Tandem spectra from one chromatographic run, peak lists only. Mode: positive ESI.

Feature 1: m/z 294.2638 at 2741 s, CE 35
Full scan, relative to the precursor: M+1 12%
173.024 (3), 249.008 (100), 250.096 (8)

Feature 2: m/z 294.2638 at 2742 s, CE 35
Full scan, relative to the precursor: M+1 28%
249.035 (100), 250.164 (8)

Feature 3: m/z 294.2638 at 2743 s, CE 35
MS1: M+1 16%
173.007 (3), 249.019 (100), 250.032 (8)

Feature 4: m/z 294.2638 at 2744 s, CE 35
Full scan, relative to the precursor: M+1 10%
173.012 (3), 249.074 (100), 250.095 (8)

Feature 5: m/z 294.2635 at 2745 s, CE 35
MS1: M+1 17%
173.149 (2), 249.055 (100), 250.016 (10)

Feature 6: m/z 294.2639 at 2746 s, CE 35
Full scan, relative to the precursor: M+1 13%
173.069 (2), 249.038 (100), 250.027 (7)

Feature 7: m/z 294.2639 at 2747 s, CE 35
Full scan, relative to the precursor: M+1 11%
248.990 (100), 249.948 (10)

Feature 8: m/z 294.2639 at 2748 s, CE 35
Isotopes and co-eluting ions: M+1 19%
172.944 (3), 249.044 (100), 250.152 (10)

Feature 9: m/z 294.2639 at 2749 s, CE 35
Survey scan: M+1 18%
172.944 (2), 249.075 (100), 250.111 (9)

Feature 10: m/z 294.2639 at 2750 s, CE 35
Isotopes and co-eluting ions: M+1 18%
172.976 (2), 249.049 (100), 250.193 (7)

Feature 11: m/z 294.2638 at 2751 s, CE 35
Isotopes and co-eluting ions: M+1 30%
173.117 (2), 249.057 (100), 250.070 (4)

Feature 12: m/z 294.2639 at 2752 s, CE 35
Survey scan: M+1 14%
173.114 (3), 249.011 (100), 250.019 (11)

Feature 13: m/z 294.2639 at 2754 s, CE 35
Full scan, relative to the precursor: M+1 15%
173.202 (2), 249.034 (100), 250.188 (7)

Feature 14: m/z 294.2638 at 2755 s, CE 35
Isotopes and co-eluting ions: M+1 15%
173.002 (3), 249.034 (100), 250.117 (9)

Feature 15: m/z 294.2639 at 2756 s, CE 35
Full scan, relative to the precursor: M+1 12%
173.012 (2), 249.032 (100), 250.123 (11)

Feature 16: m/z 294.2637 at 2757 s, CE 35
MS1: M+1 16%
173.032 (3), 249.060 (100), 250.113 (7)

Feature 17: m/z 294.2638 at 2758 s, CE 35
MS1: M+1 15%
173.016 (3), 249.013 (100), 249.974 (8)

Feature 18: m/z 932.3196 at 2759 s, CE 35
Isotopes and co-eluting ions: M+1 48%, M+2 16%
291.027 (6), 309.059 (6), 311.113 (4), 323.189 (5), 325.156 (4), 341.063 (3), 353.153 (3), 365.183 (3), 367.240 (3), 419.231 (3), 425.002 (4), 495.217 (4), 523.142 (2), 541.253 (4), 556.959 (14), 559.127 (9), 565.118 (3), 573.239 (3), 582.889 (6), 588.847 (6), 600.584 (3), 601.195 (6), 619.194 (7), 631.034 (7), 633.113 (3), 648.886 (12), 655.074 (5), 685.084 (3), 765.052 (2), 831.075 (5), 849.083 (2), 866.264 (4), 866.974 (9), 879.079 (3), 896.248 (12), 896.919 (100)

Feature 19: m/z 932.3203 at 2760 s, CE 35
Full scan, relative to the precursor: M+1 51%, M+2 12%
291.142 (4), 309.122 (7), 311.132 (4), 323.206 (5), 325.129 (4), 341.071 (3), 353.313 (3), 364.995 (3), 367.198 (4), 419.190 (3), 425.152 (3), 495.234 (3), 521.110 (2), 523.132 (3), 539.097 (3), 541.206 (2), 557.075 (8), 559.052 (11), 573.226 (4), 583.096 (5), 589.028 (5), 595.096 (2), 601.108 (8), 613.195 (2), 619.100 (9), 631.004 (5), 648.906 (9), 655.098 (3), 685.063 (3), 849.119 (5), 860.991 (2), 866.970 (14), 879.146 (2), 896.896 (100)

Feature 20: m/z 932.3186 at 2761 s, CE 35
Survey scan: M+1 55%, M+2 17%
291.127 (4), 308.997 (8), 311.120 (5), 323.199 (5), 325.112 (4), 335.243 (2), 340.956 (3), 365.258 (3), 367.017 (3), 425.165 (3), 495.146 (5), 523.178 (3), 539.080 (3), 541.120 (4), 557.113 (17), 559.150 (7), 565.140 (4), 573.180 (2), 583.142 (6), 588.982 (7), 601.023 (12), 613.002 (2), 618.541 (5), 619.165 (8), 631.196 (4), 649.002 (13), 655.110 (3), 685.174 (5), 831.058 (6), 848.903 (4), 866.961 (18), 879.058 (3), 896.328 (24), 896.949 (100)

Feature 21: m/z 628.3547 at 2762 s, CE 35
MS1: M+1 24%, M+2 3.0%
345.289 (3), 575.133 (8), 593.191 (100)

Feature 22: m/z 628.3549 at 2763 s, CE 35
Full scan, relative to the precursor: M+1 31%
345.292 (3), 575.128 (8), 593.204 (100)

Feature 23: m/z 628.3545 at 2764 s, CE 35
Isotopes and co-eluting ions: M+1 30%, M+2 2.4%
345.244 (2), 575.120 (7), 593.329 (100)

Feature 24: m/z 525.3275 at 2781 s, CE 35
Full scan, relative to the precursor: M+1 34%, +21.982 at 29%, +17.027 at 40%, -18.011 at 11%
327.131 (3), 345.236 (51), 363.002 (9), 507.185 (100)

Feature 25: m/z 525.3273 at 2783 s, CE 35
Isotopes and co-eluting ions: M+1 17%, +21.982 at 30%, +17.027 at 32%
327.180 (2), 345.274 (54), 363.067 (11), 488.948 (3), 507.241 (100)

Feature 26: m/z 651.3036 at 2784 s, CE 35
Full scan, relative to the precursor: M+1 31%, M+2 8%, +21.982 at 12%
337.107 (5), 436.173 (15), 437.221 (3), 462.075 (10), 463.103 (2), 480.021 (9), 494.115 (63), 495.142 (8), 559.224 (3), 575.109 (3), 583.191 (4), 591.148 (5), 601.145 (8), 615.134 (7), 619.165 (100), 620.307 (24), 633.192 (4)

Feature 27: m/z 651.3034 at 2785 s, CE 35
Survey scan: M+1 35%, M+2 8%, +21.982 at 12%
337.148 (4), 436.185 (19), 437.209 (3), 462.027 (11), 463.000 (2), 480.006 (9), 494.137 (66), 495.147 (13), 559.222 (3), 575.227 (2), 583.198 (4), 591.126 (4), 601.281 (7), 615.228 (7), 619.141 (100), 620.144 (26), 633.233 (4)

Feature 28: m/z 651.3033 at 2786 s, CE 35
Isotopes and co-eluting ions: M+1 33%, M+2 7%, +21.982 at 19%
337.081 (4), 436.229 (13), 437.266 (3), 462.092 (12), 479.982 (11), 494.099 (59), 495.115 (9), 559.189 (2), 575.178 (2), 583.116 (3), 591.184 (5), 601.099 (7), 602.217 (3), 615.124 (7), 619.205 (100), 620.299 (28), 633.277 (4)

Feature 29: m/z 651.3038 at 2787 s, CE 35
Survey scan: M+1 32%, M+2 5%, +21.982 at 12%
337.218 (4), 401.164 (2), 436.231 (14), 437.218 (5), 462.126 (11), 479.968 (9), 494.147 (56), 495.187 (15), 559.273 (3), 575.179 (2), 583.341 (4), 584.084 (2), 591.190 (3), 601.072 (10), 602.138 (4), 615.189 (5), 619.160 (100), 620.276 (21), 633.113 (5)

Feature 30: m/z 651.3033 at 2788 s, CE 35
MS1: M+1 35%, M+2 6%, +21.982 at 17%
337.206 (3), 401.135 (2), 436.209 (15), 437.291 (3), 462.143 (9), 479.972 (8), 481.007 (2), 494.073 (58), 495.083 (10), 559.223 (3), 575.191 (3), 583.154 (4), 591.146 (4), 601.114 (9), 602.233 (3), 615.165 (6), 619.182 (100), 620.227 (24), 633.128 (4)

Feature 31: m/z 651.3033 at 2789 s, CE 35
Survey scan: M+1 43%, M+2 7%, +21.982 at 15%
337.137 (5), 436.194 (15), 437.325 (3), 462.037 (10), 479.984 (11), 494.159 (63), 495.211 (7), 559.196 (4), 575.144 (3), 583.244 (3), 591.161 (5), 601.159 (7), 602.162 (2), 615.174 (6), 619.150 (100), 620.203 (24), 633.115 (3)

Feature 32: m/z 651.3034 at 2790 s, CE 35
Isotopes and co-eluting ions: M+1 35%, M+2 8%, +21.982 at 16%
337.282 (5), 436.188 (16), 437.133 (3), 462.021 (11), 463.090 (3), 479.933 (11), 494.086 (64), 495.211 (11), 559.115 (3), 575.145 (2), 583.155 (4), 591.178 (5), 601.132 (10), 602.181 (3), 615.081 (7), 619.192 (100), 620.297 (26), 633.228 (5)

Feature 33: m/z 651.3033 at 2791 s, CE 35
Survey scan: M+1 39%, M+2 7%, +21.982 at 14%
337.099 (4), 436.157 (14), 437.276 (3), 462.031 (11), 463.070 (3), 479.992 (11), 494.109 (57), 495.176 (9), 559.254 (3), 583.215 (4), 591.099 (6), 601.126 (9), 602.242 (3), 615.079 (6), 619.144 (100), 620.158 (25), 633.131 (5)

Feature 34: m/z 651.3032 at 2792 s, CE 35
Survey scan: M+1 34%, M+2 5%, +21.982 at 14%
337.091 (5), 436.216 (13), 437.233 (2), 462.075 (9), 480.073 (9), 494.164 (63), 495.223 (9), 559.201 (3), 575.158 (3), 583.231 (3), 591.136 (5), 601.159 (7), 602.163 (3), 615.110 (5), 619.186 (100), 620.191 (23), 633.169 (5)

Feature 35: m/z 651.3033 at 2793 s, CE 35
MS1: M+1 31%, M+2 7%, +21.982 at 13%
337.187 (4), 436.230 (17), 437.292 (2), 462.022 (11), 463.180 (3), 480.060 (11), 494.112 (61), 495.163 (10), 559.237 (3), 575.217 (3), 583.261 (3), 591.143 (5), 601.190 (7), 602.267 (3), 615.204 (5), 619.170 (100), 620.287 (28), 633.090 (5)

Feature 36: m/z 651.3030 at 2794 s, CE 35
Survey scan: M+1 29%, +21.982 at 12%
337.130 (6), 436.202 (14), 437.219 (3), 462.120 (9), 463.184 (2), 480.053 (9), 494.096 (58), 495.065 (10), 559.195 (3), 575.121 (2), 583.298 (4), 591.184 (5), 601.074 (7), 615.077 (7), 616.267 (2), 619.184 (100), 620.194 (25), 633.221 (3)

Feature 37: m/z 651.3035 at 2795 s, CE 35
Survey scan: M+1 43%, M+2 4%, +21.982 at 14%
337.255 (4), 401.121 (2), 436.169 (14), 437.196 (2), 462.092 (11), 463.064 (2), 479.930 (10), 494.104 (60), 495.227 (9), 559.171 (3), 575.299 (3), 583.142 (4), 591.258 (5), 601.193 (8), 602.292 (2), 615.132 (6), 619.160 (100), 620.232 (26), 633.181 (5)

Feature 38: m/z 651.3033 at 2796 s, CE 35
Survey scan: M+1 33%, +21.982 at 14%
337.133 (4), 436.164 (14), 437.258 (2), 462.073 (9), 463.082 (2), 479.949 (9), 494.053 (56), 495.102 (8), 559.182 (2), 583.136 (3), 591.141 (4), 601.183 (7), 602.315 (2), 615.149 (5), 619.193 (100), 620.225 (23), 633.092 (4)

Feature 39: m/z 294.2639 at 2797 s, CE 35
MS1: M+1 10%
249.050 (100), 250.058 (7)

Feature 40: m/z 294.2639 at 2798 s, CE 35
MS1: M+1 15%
173.095 (3), 249.042 (100), 250.205 (9)

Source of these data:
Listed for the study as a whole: Lotus japonicus, blank sample
MS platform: LTQ-FT (Thermo Fisher Scientific)
Sample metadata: organism: Lotus japonicus; tissue: flower; ecotype: MG-20
Data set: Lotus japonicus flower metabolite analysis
